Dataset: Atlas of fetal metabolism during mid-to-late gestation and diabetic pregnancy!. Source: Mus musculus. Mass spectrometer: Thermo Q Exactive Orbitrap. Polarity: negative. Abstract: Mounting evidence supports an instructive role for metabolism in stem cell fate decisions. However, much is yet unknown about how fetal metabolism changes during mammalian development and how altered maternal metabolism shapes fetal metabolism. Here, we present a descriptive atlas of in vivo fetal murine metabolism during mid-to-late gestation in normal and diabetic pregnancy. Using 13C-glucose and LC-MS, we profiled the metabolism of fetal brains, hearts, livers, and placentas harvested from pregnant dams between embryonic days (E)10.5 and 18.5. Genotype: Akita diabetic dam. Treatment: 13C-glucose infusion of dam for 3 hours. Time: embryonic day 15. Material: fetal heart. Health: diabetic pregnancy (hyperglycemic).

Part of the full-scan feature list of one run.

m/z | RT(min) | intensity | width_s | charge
118.997 | 10.11 | 1.2e5 | 31 | -
252.924 | 10.11 | 8.9e4 | 27 | -
149.008 | 10.11 | 4.0e4 | 28 | -
263.041 | 10.11 | 3.8e4 | 30 | -
234.913 | 10.11 | 3.3e4 | 24 | -
220.899 | 10.11 | 3.2e4 | 60 | -
226.941 | 10.11 | 3.1e4 | 17 | -
330.901 | 10.11 | 3.1e4 | 21 | -
361.017 | 10.11 | 2.5e4 | 27 | -
325.064 | 10.11 | 2.1e4 | 14 | -
340.939 | 10.11 | 2.0e4 | 14 | -
312.890 | 10.11 | 2.0e4 | 14 | -
348.911 | 10.11 | 1.7e4 | 23 | -
254.033 | 10.11 | 1.6e4 | 14 | -
200.942 | 10.11 | 1.5e4 | 30 | -
118.950 | 10.16 | 1.5e5 | 77 | -
387.044 | 10.16 | 1.3e5 | 17 | -
158.943 | 10.16 | 1.2e5 | 31 | -
136.961 | 10.16 | 1.0e5 | 67 | -
211.996 | 10.16 | 8.7e4 | 17 | -
152.926 | 10.16 | 8.1e4 | 77 | -
402.010 | 10.16 | 7.7e4 | 21 | -
192.918 | 10.16 | 6.4e4 | 31 | -
238.910 | 10.16 | 5.7e4 | 57 | -
224.915 | 10.16 | 5.5e4 | 21 | -
194.905 | 10.16 | 5.2e4 | 24 | -
286.013 | 10.16 | 4.8e4 | 34 | -
180.951 | 10.16 | 4.8e4 | 77 | -
116.927 | 10.16 | 4.3e4 | 24 | -
196.928 | 10.16 | 4.1e4 | 27 | -
260.892 | 10.16 | 3.4e4 | 24 | -
288.083 | 10.16 | 3.2e4 | 24 | -
254.875 | 10.16 | 2.8e4 | 54 | -
428.015 | 10.16 | 2.8e4 | 21 | -
475.059 | 10.16 | 2.7e4 | 14 | -
206.966 | 10.16 | 2.4e4 | 17 | -
258.891 | 10.16 | 2.3e4 | 21 | -
304.944 | 10.16 | 2.1e4 | 14 | -
167.943 | 10.16 | 2.0e4 | 24 | -
304.078 | 10.16 | 2.0e4 | 31 | -
